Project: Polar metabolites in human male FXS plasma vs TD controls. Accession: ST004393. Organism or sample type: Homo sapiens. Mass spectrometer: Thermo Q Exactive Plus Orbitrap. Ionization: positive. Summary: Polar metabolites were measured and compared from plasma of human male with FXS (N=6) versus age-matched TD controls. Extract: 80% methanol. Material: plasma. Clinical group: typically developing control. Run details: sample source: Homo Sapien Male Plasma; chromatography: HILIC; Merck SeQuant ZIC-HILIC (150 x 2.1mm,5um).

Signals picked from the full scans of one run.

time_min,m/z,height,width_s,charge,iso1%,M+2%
2.16,480.344,1.5e6,11,1,31,-
2.16,454.292,9.5e5,11,1,32,-
2.18,520.339,1.2e8,13,1,30,-
2.18,104.107,4.8e6,6,-,-,-
2.18,184.073,3.5e6,33,1,7,-
2.18,125.000,9.2e5,23,-,-,-
2.18,508.376,7.0e5,13,1,44,-
2.21,496.339,2.4e8,13,1,26,5
2.21,290.268,8.2e6,11,1,16,1
2.21,136.062,3.1e6,20,-,-,-
2.21,518.323,2.3e6,16,1,36,-
2.23,494.324,6.0e6,11,1,28,-
2.23,482.324,4.1e6,13,1,28,5
2.23,482.360,1.4e6,11,1,26,-
2.23,991.670,7.9e5,10,1,58,-
2.23,785.649,6.7e5,40,-,-,-
2.25,370.294,6.8e5,10,-,-,-
2.28,468.308,7.4e6,11,1,24,5
2.30,585.270,1.4e6,16,1,42,-
2.30,226.180,7.4e5,9,-,-,-
2.30,490.206,6.7e5,9,1,23,-
2.30,450.321,6.6e5,9,1,32,-
2.33,432.310,8.7e5,10,1,33,-
2.33,344.279,8.2e5,10,1,22,-
2.33,414.300,8.1e5,10,1,31,-
2.35,342.263,1.1e6,9,1,24,-
2.37,512.334,9.9e5,13,1,35,-
2.40,464.191,5.9e6,7,1,27,4
2.40,316.248,5.0e6,7,1,16,-
2.40,184.060,3.1e6,7,1,8,-
2.40,328.248,8.9e5,7,1,23,-
2.42,195.087,3.4e7,7,1,9,-
2.42,314.232,4.5e6,7,1,17,-
2.42,302.232,1.8e6,7,1,16,-
2.42,302.196,1.6e6,7,1,16,-
2.42,110.060,1.5e6,6,-,-,-
2.42,239.148,1.2e6,7,-,-,-
2.42,239.139,7.8e5,16,1,20,-
2.42,380.255,7.6e5,7,-,-,-
2.42,476.191,7.3e5,7,1,27,-
2.42,302.214,6.6e5,9,-,-,-
2.44,288.216,3.1e6,7,1,17,-
2.44,310.201,1.4e6,10,1,18,-
2.47,104.107,9.7e6,16,-,-,-
2.47,185.128,2.8e6,11,1,10,-
2.49,110.060,2.3e6,10,1,7,-
2.49,195.123,9.6e5,14,1,14,14
2.52,286.201,1.2e6,19,1,14,-
2.54,521.511,7.5e5,47,-,-,-
2.56,114.091,2.0e7,13,1,7,-
2.59,86.097,6.7e6,37,1,6,-
2.61,520.508,2.3e6,46,-,-,-
2.63,125.071,2.2e6,37,-,-,-
2.63,194.084,8.4e5,90,-,-,-
2.75,96.045,3.0e6,11,1,5,-
2.75,213.098,1.0e6,87,-,-,-
2.80,100.076,2.4e6,13,1,6,-
2.87,181.072,7.4e6,14,1,8,-
2.92,104.107,1.4e7,27,-,-,-
3.04,265.118,1.5e6,34,1,15,-
3.06,202.180,1.8e6,23,1,11,-
3.11,122.081,9.4e6,44,-,-,-
3.18,123.055,1.2e7,19,1,6,-
3.21,126.055,1.1e6,57,-,-,-
3.23,154.050,1.7e6,14,1,8,-
3.26,90.092,9.4e5,92,-,-,-
3.26,136.039,9.2e5,14,-,-,-
3.26,177.066,8.4e5,14,1,12,-
3.28,104.107,1.6e7,13,1,6,-
3.28,74.097,2.2e6,61,-,-,-
3.28,147.113,1.2e6,62,-,-,-
3.30,96.045,3.7e6,6,1,5,-
3.30,131.118,1.8e6,63,1,9,-
3.30,167.093,1.6e6,17,1,8,-
3.35,154.069,1.3e6,16,1,6,-
3.35,160.097,7.5e5,23,-,-,-
3.37,153.066,1.7e7,14,1,0,-
3.37,74.097,2.2e6,6,-,-,-
3.37,104.071,1.6e6,62,-,-,-
3.37,199.107,8.8e5,20,1,13,-
3.37,95.061,7.9e5,96,-,-,-
3.45,122.081,1.0e7,82,-,-,-
3.45,100.076,1.0e6,16,-,-,-
3.45,276.195,7.3e5,172,-,-,-
3.47,178.122,4.5e7,60,1,11,-
3.47,246.169,2.4e6,24,1,13,-
3.47,113.107,2.3e6,23,-,-,-
3.47,126.055,1.3e6,9,-,-,-
3.47,91.055,9.4e5,46,1,10,-
3.47,148.097,7.7e5,42,-,-,-
3.47,176.092,7.7e5,259,-,-,-
3.52,104.107,1.6e7,22,-,-,-
3.52,86.097,5.4e6,39,-,-,-
3.52,168.069,2.1e6,118,-,-,-
3.52,125.071,2.1e6,10,-,-,-
3.52,138.102,8.0e5,79,1,9,-
3.52,239.106,7.1e5,123,-,-,-
3.54,74.097,2.4e6,20,-,-,-
3.54,131.118,1.9e6,17,-,-,-
3.64,121.040,1.8e6,17,-,-,-
3.66,88.076,4.9e6,90,-,-,-
3.66,147.113,1.2e6,22,-,-,-
3.66,139.050,9.7e5,20,1,8,-
3.69,125.071,2.2e6,13,-,-,-
3.69,127.087,7.3e5,83,-,-,-
3.71,170.081,6.3e6,16,1,8,-
3.71,140.118,8.8e5,79,-,-,-
3.73,152.070,1.0e6,16,1,12,-
3.83,142.086,5.9e6,14,1,8,-
3.83,74.097,2.6e6,7,-,-,-
3.83,125.071,2.1e6,6,-,-,-
3.85,230.247,6.7e5,32,1,18,-
3.88,118.086,1.4e7,99,-,-,-
3.88,127.123,2.1e6,70,-,-,-
3.88,147.113,1.5e6,16,-,-,-
3.88,145.133,1.2e6,155,-,-,-
3.88,115.087,8.5e5,100,-,-,-
3.88,240.102,7.2e5,19,1,15,-
3.90,146.060,1.8e6,7,-,-,-
3.92,125.071,2.0e6,9,-,-,-
3.92,285.099,1.2e6,24,1,18,8
3.95,105.103,2.7e6,11,-,-,-
3.95,127.086,6.8e5,11,-,-,-
3.97,146.060,1.9e6,13,-,-,-
3.97,118.065,9.3e5,21,1,9,-
3.97,144.081,9.2e5,20,1,12,-
4.00,247.144,9.2e7,20,1,15,1
4.00,188.070,3.1e7,20,1,12,1
4.00,104.071,1.6e6,17,-,-,-
4.00,150.112,8.6e5,24,-,-,-
4.00,248.141,6.9e5,21,-,-,-
4.02,232.154,5.2e6,26,1,11,-
4.09,104.107,1.4e7,14,-,-,-
4.09,95.061,7.6e5,11,-,-,-
4.14,138.102,9.0e5,30,-,-,-
4.16,127.087,6.6e5,11,-,-,-
4.21,131.118,1.9e6,52,-,-,-
4.21,126.055,1.3e6,7,-,-,-
4.21,206.024,8.7e5,116,-,-,-
4.21,128.071,7.2e5,30,-,-,-
4.24,186.112,7.0e5,20,-,-,-
4.26,172.097,8.6e5,23,1,10,-
4.28,222.116,9.2e5,20,1,10,-
4.31,105.102,3.5e6,36,1,6,-
4.31,72.081,7.7e5,34,-,-,-
4.31,134.027,6.7e5,14,-,-,-
4.33,118.086,1.5e7,19,-,-,-
4.33,88.076,5.3e6,36,-,-,-
4.33,125.071,2.5e6,29,1,8,-
4.33,250.050,7.8e5,79,1,9,11
4.35,104.107,1.2e7,9,-,-,-
4.35,147.113,1.5e6,79,1,7,-
4.35,126.055,1.3e6,7,-,-,-
4.35,194.084,8.1e5,20,-,-,-
4.43,214.082,9.4e5,19,1,9,-
4.45,74.097,3.4e6,40,-,-,-
4.45,220.118,2.4e6,16,1,10,-
4.45,116.107,1.2e6,21,1,6,-
4.50,125.071,2.4e6,19,-,-,-
4.50,171.149,2.3e6,176,-,-,-
4.50,173.092,1.4e6,26,-,-,-
4.55,110.060,2.2e6,6,-,-,-
4.55,105.103,2.0e6,13,-,-,-
4.57,112.040,7.8e5,16,-,-,-
4.59,74.097,3.9e6,9,-,-,-
4.59,114.062,2.6e6,9,-,-,-
4.59,115.087,1.2e6,47,-,-,-
4.59,114.053,8.9e5,6,-,-,-
4.59,114.077,8.6e5,16,-,-,-
4.59,114.059,7.2e5,14,-,-,-
4.62,86.097,4.8e6,10,-,-,-
4.62,73.077,6.6e5,87,-,-,-
4.64,114.066,4.3e8,19,1,0,-
4.64,227.125,2.2e7,16,1,8,-
4.64,115.069,2.0e7,17,1,2,-
4.64,115.063,5.3e6,14,1,5,-
4.64,152.022,1.6e6,21,-,-,-
4.64,166.072,9.7e5,24,-,-,-
4.66,110.060,4.3e6,13,1,6,-
4.69,114.070,2.8e6,20,1,14,15
4.69,114.074,6.9e5,14,-,-,-
4.71,136.048,3.1e6,11,1,5,-
4.74,103.054,9.8e5,6,-,-,-
4.74,114.073,8.1e5,13,-,-,-
4.74,72.081,7.1e5,9,-,-,-
4.76,122.081,4.3e6,16,-,-,-
4.76,114.070,2.4e6,17,-,-,-
4.76,215.139,8.4e5,17,-,-,-
4.76,114.079,7.5e5,9,-,-,-
4.78,104.107,1.4e7,34,1,5,-
4.78,218.138,1.2e7,20,1,12,1
4.78,86.060,1.1e6,24,-,-,-
4.78,114.056,7.0e5,16,-,-,-
4.81,138.102,1.6e6,37,-,-,-
4.81,114.091,9.9e5,7,-,-,-
4.83,120.081,3.4e7,14,1,8,-
4.83,103.054,2.2e6,13,1,9,-
4.83,172.106,1.6e6,14,-,-,-
4.83,118.065,1.1e6,16,1,10,-
4.85,158.117,5.0e7,17,1,9,-
4.85,166.086,3.5e7,14,1,10,-
4.85,127.123,1.6e6,30,-,-,-
4.85,175.107,1.4e6,17,1,7,-
4.85,90.092,1.2e6,86,-,-,-
4.85,119.090,1.1e6,123,-,-,-
4.85,180.138,7.3e5,36,-,-,-
4.85,144.081,6.7e5,14,-,-,-
4.88,113.108,3.1e6,53,-,-,-
4.88,126.101,1.3e6,13,-,-,-
4.88,95.061,1.2e6,16,-,-,-
4.88,140.118,1.2e6,74,-,-,-
4.88,141.066,1.2e6,20,1,9,-
4.88,328.138,8.1e5,17,1,14,-
4.88,241.154,8.0e5,23,1,16,-
4.90,229.154,5.9e6,19,1,12,-
4.90,88.076,5.9e6,17,-,-,-
4.90,125.071,2.5e6,30,-,-,-
4.90,276.144,1.0e6,17,-,-,-
4.95,123.055,3.3e6,41,-,-,-
4.95,294.154,2.5e6,19,1,14,-
4.97,143.118,9.3e5,6,-,-,-
5.00,224.128,8.5e6,19,1,12,1
5.00,131.118,1.9e6,17,-,-,-
5.00,138.102,1.4e6,11,-,-,-
5.00,127.087,7.8e5,50,-,-,-
5.02,112.087,6.9e5,166,-,-,-
5.05,122.081,8.4e6,41,-,-,-
5.05,88.076,6.5e6,17,-,-,-
5.05,143.118,8.8e5,11,-,-,-
5.07,137.046,7.7e6,13,1,5,-
5.07,142.086,7.0e5,17,-,-,-
5.09,104.107,1.1e7,34,-,-,-
5.09,127.087,8.0e5,6,1,11,-
5.12,159.028,9.8e5,19,-,-,-
5.14,74.097,4.5e6,33,-,-,-
5.14,126.055,1.4e6,47,-,-,-
5.14,104.118,1.2e6,29,-,-,-
5.16,118.086,1.9e7,60,-,-,-
5.16,136.062,8.7e6,192,-,-,-
5.16,115.087,1.1e6,29,1,7,-
5.21,113.107,3.4e6,14,-,-,-
5.21,138.102,1.6e6,16,-,-,-
5.21,178.086,1.3e6,16,1,10,-
5.24,148.097,8.6e5,30,1,8,-
5.26,146.060,7.9e5,14,1,11,-
5.28,209.092,8.1e5,17,1,13,-
5.31,132.102,3.3e7,31,1,7,-
5.33,144.102,1.5e8,16,1,0,-
5.33,145.105,1.2e7,16,1,3,-
5.33,182.058,1.3e6,14,1,8,6
5.33,87.100,1.1e6,34,-,-,-
5.35,114.066,1.9e6,7,-,-,-
5.35,269.124,8.1e5,16,1,11,-
5.38,124.087,8.2e6,13,1,7,-
5.38,74.097,5.1e6,14,-,-,-
5.38,113.107,3.3e6,14,-,-,-
5.40,123.055,2.7e6,17,-,-,-
5.45,76.076,1.4e7,7,1,3,-
5.45,88.076,6.5e6,6,-,-,-
5.45,105.102,5.0e6,47,-,-,-
5.45,168.077,2.9e6,17,1,10,-
5.45,219.170,2.2e6,13,1,12,-
5.45,95.061,1.6e6,44,1,7,-
5.45,174.112,1.1e6,16,1,10,-
5.47,202.118,1.6e6,17,1,11,-
5.47,126.103,7.4e5,36,-,-,-
5.52,86.097,1.5e7,23,-,-,-
5.52,76.076,1.5e7,7,1,3,-
5.52,122.081,8.1e6,11,-,-,-
5.52,88.076,6.6e6,14,-,-,-
5.52,186.112,4.1e6,13,1,10,-
5.52,151.144,2.0e6,10,-,-,-
5.54,204.123,1.5e8,14,1,9,1
5.54,239.106,2.0e6,14,1,10,-
5.54,85.029,1.6e6,14,-,-,-
5.54,127.123,1.5e6,58,-,-,-
5.57,130.086,3.4e7,14,1,7,-
5.57,84.081,9.2e6,11,1,6,-
5.57,88.076,6.5e6,9,-,-,-
5.59,114.066,2.8e6,11,-,-,-
5.59,106.086,2.6e6,9,-,-,-
5.59,144.982,1.0e6,24,-,-,-
5.62,86.097,1.8e7,13,-,-,-
5.62,105.102,4.7e6,10,-,-,-
5.62,112.051,1.5e6,14,-,-,-
5.62,139.119,9.8e5,17,-,-,-
5.64,118.081,3.2e6,16,-,-,-
5.64,119.092,1.0e6,17,-,-,-
5.66,193.154,7.0e6,7,1,9,-
5.66,118.091,5.1e6,17,1,11,78
5.66,119.083,4.2e6,14,-,-,-
5.66,106.086,3.4e6,7,-,-,-
5.66,90.092,1.5e6,28,-,-,-
5.66,118.099,1.4e6,14,-,-,-
5.66,118.076,8.8e5,10,-,-,-
5.66,92.111,7.0e5,16,-,-,-
5.66,73.077,6.9e5,7,-,-,-
5.69,118.090,4.4e6,16,1,13,91
5.69,118.092,2.2e6,13,-,-,-
5.69,118.127,1.2e6,7,-,-,-
5.69,118.045,1.1e6,14,-,-,-
5.69,118.098,1.1e6,17,-,-,-
5.71,235.165,5.0e6,14,1,12,-
5.71,221.186,8.1e5,11,-,-,-
5.73,118.086,8.7e8,17,1,6,-
5.73,140.068,1.9e6,17,-,-,-
5.73,87.092,1.2e6,63,-,-,-
5.76,150.058,9.9e6,14,1,5,5
5.76,133.032,3.8e6,14,-,-,-
5.76,104.053,1.3e6,14,-,-,-
5.76,156.072,1.0e6,16,-,-,-
5.76,280.139,1.0e6,30,1,21,-
5.78,257.147,4.8e6,16,-,-,-
5.78,273.121,3.6e6,17,-,-,-
5.78,127.086,1.1e6,30,-,-,-
5.80,188.070,2.6e7,16,1,12,1
5.80,205.097,1.6e7,16,1,12,-
5.80,156.042,6.7e6,21,-,-,-
5.80,138.055,2.6e6,4,-,-,-
5.80,138.102,2.4e6,36,-,-,-
5.80,146.060,1.3e6,16,-,-,-
5.80,118.066,6.8e5,20,-,-,-
5.83,119.084,1.5e6,9,-,-,-
5.83,118.096,9.4e5,17,-,-,-
5.83,159.091,8.4e5,14,-,-,-
5.85,144.081,7.3e5,16,-,-,-
5.88,123.055,3.0e6,33,-,-,-
5.88,130.159,2.7e6,21,1,8,-
5.88,72.081,1.5e6,67,-,-,-
5.90,88.076,7.7e6,19,-,-,-
5.90,126.103,9.1e5,27,-,-,-
5.95,139.050,2.5e6,7,-,-,-
5.99,113.107,3.6e6,33,-,-,-
6.02,138.055,1.2e8,14,1,8,-
6.02,104.107,9.0e6,49,-,-,-
6.02,115.087,1.3e6,23,-,-,-
6.02,111.092,1.2e6,110,-,-,-
6.02,176.011,1.1e6,14,-,-,-
6.02,126.103,9.7e5,6,-,-,-
6.04,175.108,2.4e6,14,1,9,-
6.04,119.016,1.1e6,14,-,-,-
6.04,129.102,1.0e6,81,-,-,-
6.04,158.081,9.2e5,17,-,-,-
6.07,120.066,1.4e6,6,-,-,-
6.07,272.076,6.9e5,16,1,15,-
6.09,122.081,9.1e6,16,1,5,-
6.09,166.086,1.3e6,14,1,9,-
6.09,188.128,8.0e5,14,-,-,-
6.09,112.040,7.9e5,16,-,-,-
6.11,157.061,2.0e6,14,1,6,-
6.11,104.071,2.0e6,83,-,-,-
6.11,104.118,1.9e6,54,-,-,-
6.11,186.112,1.1e6,16,-,-,-
6.14,126.103,1.2e6,10,-,-,-
6.14,115.123,9.6e5,73,1,9,-
6.16,74.097,6.6e6,37,-,-,-
6.16,131.118,1.9e6,86,1,8,-
6.16,147.113,1.9e6,36,-,-,-
6.16,115.087,1.3e6,44,-,-,-
6.18,122.081,9.4e6,31,-,-,-
6.18,105.102,7.3e6,53,-,-,-
6.18,120.066,2.3e6,11,1,5,-
6.18,87.092,1.3e6,23,-,-,-
6.18,282.119,1.3e6,17,1,12,-
6.26,123.055,3.2e6,21,-,-,-
6.26,111.092,9.8e5,10,-,-,-
6.28,104.071,1.3e7,9,1,4,-
6.28,72.081,4.8e6,9,-,-,-
6.35,160.097,5.4e6,14,1,8,-
6.35,123.055,3.3e6,10,-,-,-
6.35,126.103,1.4e6,10,-,-,-
6.38,88.076,8.3e6,27,-,-,-
6.38,136.062,7.5e6,86,-,-,-
6.38,124.087,5.0e6,41,-,-,-
6.38,113.108,4.3e6,23,-,-,-
6.38,104.118,2.3e6,16,-,-,-
6.38,168.069,1.5e6,43,-,-,-
6.38,87.092,1.4e6,11,-,-,-
6.38,111.092,1.1e6,7,-,-,-
6.38,194.084,9.4e5,31,1,12,-
6.40,170.092,1.7e7,14,1,8,1
6.40,138.102,2.9e6,36,-,-,-
6.40,125.071,2.2e6,43,-,-,-
6.40,140.118,1.8e6,86,-,-,-
6.42,72.081,2.9e7,6,1,5,-
6.42,129.102,3.1e6,19,1,9,-
6.42,95.061,9.9e5,11,1,7,-
6.42,123.103,7.4e5,13,-,-,-
6.45,130.086,4.3e6,11,1,7,-
6.45,171.113,3.4e6,283,1,10,-
6.45,148.097,2.1e6,24,1,7,-
6.45,194.117,1.4e6,204,-,-,-
6.45,213.098,1.3e6,61,-,-,-
6.45,84.081,1.0e6,16,-,-,-
6.47,127.087,1.3e6,34,-,-,-
6.49,217.154,9.9e5,16,-,-,-
6.49,214.091,7.6e5,64,-,-,-
6.52,146.081,2.6e7,11,1,7,1
6.52,72.081,2.4e7,6,1,6,-
6.52,113.108,7.6e6,9,-,-,-
